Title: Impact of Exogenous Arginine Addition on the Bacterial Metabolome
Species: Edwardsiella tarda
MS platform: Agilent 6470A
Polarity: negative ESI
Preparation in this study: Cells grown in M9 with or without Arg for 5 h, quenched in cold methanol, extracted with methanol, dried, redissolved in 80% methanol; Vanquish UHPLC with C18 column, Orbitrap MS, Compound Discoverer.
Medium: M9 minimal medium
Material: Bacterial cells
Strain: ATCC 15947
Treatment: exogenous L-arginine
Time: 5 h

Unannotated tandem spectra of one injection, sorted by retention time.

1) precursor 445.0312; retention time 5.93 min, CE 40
| m/z | rel. int. |
|---|---|
| 108.9892 | 35 |
| 115.9194 | 46 |
| 116.9270 | 35 |
| 121.0278 | 37 |
| 176.9947 | 42 |
| 178.9913 | 39 |
| 185.0009 | 49 |
| 197.0008 | 51 |
| 205.0086 | 42 |
| 212.9963 | 54 |
| 216.9877 | 35 |
| 217.0076 | 92 |
| 224.9945 | 41 |
| 228.9886 | 48 |
| 233.0031 | 53 |
| 237.0137 | 84 |
| 240.9886 | 62 |
| 241.0723 | 100 |
| 252.9887 | 73 |
| 256.9840 | 63 |
| 257.0207 | 53 |
| 260.9977 | 76 |
| 278.9865 | 33 |
| 281.0069 | 65 |
| 288.9915 | 33 |
| 301.0107 | 49 |
| 303.0050 | 38 |
| 321.0014 | 42 |

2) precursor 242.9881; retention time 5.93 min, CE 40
| m/z | rel. int. |
|---|---|
| 68.9942 | 4 |
| 72.9916 | 2 |
| 92.9944 | 10 |
| 112.9834 | 3 |
| 116.9944 | 16 |
| 118.9649 | 10 |
| 128.9949 | 14 |
| 130.9914 | 11 |
| 135.0040 | 2 |
| 146.9601 | 37 |
| 154.9911 | 8 |
| 156.9899 | 5 |
| 166.9916 | 11 |
| 174.9551 | 49 |
| 174.9979 | 4 |
| 176.9945 | 2 |
| 178.9911 | 6 |
| 182.9857 | 15 |
| 183.0046 | 5 |
| 194.9868 | 20 |
| 195.0049 | 3 |
| 202.9911 | 21 |
| 203.0112 | 5 |
| 214.9913 | 4 |
| 222.9799 | 18 |
| 222.9984 | 14 |
| 223.0189 | 3 |
| 242.9848 | 100 |

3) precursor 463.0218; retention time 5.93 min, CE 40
| m/z | rel. int. |
|---|---|
| 78.9577 | 20 |
| 112.9844 | 12 |
| 116.9275 | 15 |
| 140.9946 | 14 |
| 202.9920 | 18 |
| 212.9959 | 13 |
| 214.9915 | 38 |
| 224.7978 | 15 |
| 224.8204 | 23 |
| 228.9881 | 15 |
| 230.9860 | 19 |
| 234.9982 | 21 |
| 250.9921 | 30 |
| 255.0047 | 34 |
| 264.9917 | 15 |
| 268.9850 | 18 |
| 270.9982 | 15 |
| 273.9523 | 12 |
| 275.0150 | 17 |
| 278.9879 | 23 |
| 290.9854 | 14 |
| 295.2643 | 100 |
| 298.9920 | 15 |
| 300.9899 | 19 |
| 319.0042 | 13 |
| 339.0059 | 23 |
| 443.0126 | 12 |
| 463.0240 | 39 |

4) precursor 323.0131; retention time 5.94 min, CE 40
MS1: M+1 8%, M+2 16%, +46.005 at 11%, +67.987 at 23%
| m/z | rel. int. |
|---|---|
| 87.9242 | 23 |
| 92.9945 | 9 |
| 99.9478 | 8 |
| 103.9190 | 30 |
| 104.9271 | 12 |
| 116.0492 | 7 |
| 123.9452 | 6 |
| 128.9946 | 13 |
| 166.9917 | 9 |
| 178.9916 | 100 |
| 190.9917 | 7 |
| 192.9889 | 15 |
| 194.9866 | 12 |
| 198.9982 | 90 |
| 214.9922 | 18 |
| 216.9890 | 19 |
| 219.0049 | 73 |
| 222.9797 | 11 |
| 235.0025 | 9 |
| 239.0125 | 34 |
| 242.9863 | 21 |
| 254.9868 | 8 |
| 262.9940 | 31 |
| 282.9801 | 18 |
| 283.0092 | 15 |
| 302.9892 | 15 |
| 303.0072 | 14 |
| 323.0179 | 37 |

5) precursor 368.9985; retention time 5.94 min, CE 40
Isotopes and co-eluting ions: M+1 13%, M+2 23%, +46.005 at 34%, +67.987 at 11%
| m/z | rel. int. |
|---|---|
| 68.9944 | 12 |
| 92.9945 | 15 |
| 96.9586 | 12 |
| 128.9949 | 19 |
| 154.9916 | 13 |
| 164.9951 | 11 |
| 166.9919 | 12 |
| 170.9866 | 14 |
| 178.9916 | 68 |
| 185.0013 | 26 |
| 194.9874 | 21 |
| 198.9982 | 15 |
| 204.9884 | 12 |
| 205.0078 | 34 |
| 214.9928 | 16 |
| 216.9888 | 96 |
| 225.0168 | 19 |
| 236.9946 | 11 |
| 240.9902 | 13 |
| 244.9834 | 95 |
| 245.0208 | 13 |
| 252.9897 | 12 |
| 255.0554 | 18 |
| 264.9900 | 100 |
| 284.9970 | 41 |
| 305.0020 | 13 |
| 308.9831 | 16 |
| 348.9943 | 17 |

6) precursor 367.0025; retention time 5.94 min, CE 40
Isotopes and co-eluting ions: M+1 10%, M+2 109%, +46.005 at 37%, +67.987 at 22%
| m/z | rel. int. |
|---|---|
| 92.9946 | 35 |
| 116.9948 | 37 |
| 128.9952 | 45 |
| 135.0048 | 24 |
| 152.9956 | 26 |
| 166.9917 | 43 |
| 178.9921 | 100 |
| 194.9871 | 77 |
| 198.9989 | 66 |
| 199.1335 | 78 |
| 202.9926 | 63 |
| 214.9931 | 57 |
| 216.9886 | 61 |
| 219.0063 | 49 |
| 219.2348 | 64 |
| 222.9808 | 36 |
| 223.0019 | 57 |
| 240.9901 | 34 |
| 242.9888 | 61 |
| 262.9940 | 39 |
| 263.0160 | 26 |
| 266.9894 | 29 |
| 278.9849 | 25 |
| 283.0029 | 40 |
| 286.9954 | 33 |
| 306.9788 | 61 |
| 326.9923 | 35 |
| 346.9986 | 43 |

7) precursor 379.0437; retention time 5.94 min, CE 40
| m/z | rel. int. |
|---|---|
| 90.9323 | 62 |
| 91.9401 | 8 |
| 99.9330 | 6 |
| 100.9406 | 8 |
| 105.9195 | 5 |
| 109.9410 | 11 |
| 115.9276 | 16 |
| 116.0493 | 46 |
| 140.9945 | 6 |
| 146.9603 | 14 |
| 174.9554 | 26 |
| 178.9925 | 9 |
| 189.9798 | 9 |
| 190.9925 | 8 |
| 206.9872 | 8 |
| 210.9991 | 9 |
| 215.0121 | 7 |
| 221.0953 | 6 |
| 226.9926 | 7 |
| 231.0056 | 6 |
| 242.9435 | 7 |
| 254.9884 | 7 |
| 274.9951 | 7 |
| 290.9857 | 10 |
| 318.9835 | 8 |
| 338.9877 | 6 |
| 358.9944 | 6 |
| 379.0475 | 100 |

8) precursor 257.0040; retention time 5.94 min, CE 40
| m/z | rel. int. |
|---|---|
| 92.9945 | 17 |
| 104.9941 | 8 |
| 116.9272 | 19 |
| 121.0285 | 7 |
| 132.9898 | 5 |
| 140.9945 | 17 |
| 142.9913 | 16 |
| 152.9957 | 12 |
| 161.0008 | 8 |
| 166.9919 | 9 |
| 168.9898 | 8 |
| 170.9864 | 27 |
| 173.0017 | 8 |
| 176.9958 | 6 |
| 188.9964 | 19 |
| 189.0733 | 11 |
| 190.9926 | 14 |
| 192.9891 | 38 |
| 193.0085 | 6 |
| 196.9843 | 7 |
| 197.0033 | 8 |
| 208.9833 | 7 |
| 209.0031 | 10 |
| 214.0615 | 11 |
| 216.9891 | 100 |
| 219.9282 | 10 |
| 228.9889 | 12 |
| 236.9975 | 47 |

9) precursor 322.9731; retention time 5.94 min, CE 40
| m/z | rel. int. |
|---|---|
| 87.9241 | 25 |
| 92.9947 | 8 |
| 103.9189 | 35 |
| 104.9268 | 8 |
| 116.0492 | 10 |
| 123.9454 | 6 |
| 128.9943 | 10 |
| 140.9948 | 6 |
| 166.9920 | 7 |
| 178.9917 | 100 |
| 190.9924 | 7 |
| 192.9883 | 13 |
| 194.9867 | 10 |
| 198.9981 | 89 |
| 206.9864 | 6 |
| 214.9927 | 19 |
| 216.9892 | 22 |
| 219.0048 | 65 |
| 222.9814 | 9 |
| 235.0015 | 11 |
| 239.0114 | 32 |
| 242.9861 | 21 |
| 254.9834 | 12 |
| 262.9944 | 24 |
| 282.9808 | 16 |
| 283.0103 | 12 |
| 302.9895 | 12 |
| 303.0134 | 15 |

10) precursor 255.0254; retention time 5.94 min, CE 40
| m/z | rel. int. |
|---|---|
| 68.9946 | 10 |
| 92.9945 | 33 |
| 104.9943 | 15 |
| 116.9945 | 16 |
| 128.9947 | 29 |
| 131.0103 | 8 |
| 140.9950 | 19 |
| 142.9915 | 19 |
| 151.0161 | 21 |
| 164.9959 | 10 |
| 166.9920 | 48 |
| 170.9868 | 49 |
| 175.0004 | 8 |
| 178.9915 | 21 |
| 186.9993 | 21 |
| 188.0711 | 23 |
| 190.9929 | 32 |
| 194.9870 | 70 |
| 195.0069 | 21 |
| 206.9870 | 25 |
| 207.0065 | 9 |
| 209.0980 | 32 |
| 214.9929 | 100 |
| 215.0130 | 16 |
| 227.0576 | 14 |
| 234.9802 | 17 |
| 235.0017 | 45 |
| 235.0208 | 9 |

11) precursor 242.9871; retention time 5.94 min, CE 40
| m/z | rel. int. |
|---|---|
| 68.9943 | 3 |
| 92.9943 | 10 |
| 112.9838 | 2 |
| 116.9946 | 12 |
| 118.9650 | 7 |
| 128.9948 | 8 |
| 130.9916 | 7 |
| 132.9889 | 2 |
| 146.9601 | 30 |
| 154.9912 | 6 |
| 156.9894 | 4 |
| 162.9984 | 2 |
| 166.9915 | 8 |
| 174.9552 | 38 |
| 174.9982 | 2 |
| 175.0958 | 2 |
| 178.9915 | 4 |
| 182.9858 | 10 |
| 183.0046 | 3 |
| 194.9870 | 15 |
| 195.0054 | 2 |
| 202.9926 | 17 |
| 203.0120 | 3 |
| 214.9914 | 3 |
| 222.9803 | 11 |
| 222.9985 | 11 |
| 223.0190 | 2 |
| 242.9851 | 100 |

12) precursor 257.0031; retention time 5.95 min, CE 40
| m/z | rel. int. |
|---|---|
| 92.9944 | 16 |
| 104.9943 | 9 |
| 116.9272 | 26 |
| 121.0284 | 6 |
| 140.9947 | 17 |
| 142.9914 | 17 |
| 152.9955 | 14 |
| 161.0010 | 6 |
| 166.9921 | 9 |
| 168.9898 | 8 |
| 170.9867 | 19 |
| 173.0019 | 9 |
| 176.9953 | 7 |
| 180.9889 | 6 |
| 188.9958 | 22 |
| 189.0738 | 10 |
| 190.9926 | 13 |
| 192.9884 | 32 |
| 193.0084 | 7 |
| 196.9844 | 8 |
| 197.0027 | 10 |
| 208.9833 | 7 |
| 209.0040 | 10 |
| 214.0609 | 10 |
| 216.9891 | 100 |
| 219.1626 | 14 |
| 228.9883 | 14 |
| 236.9969 | 55 |
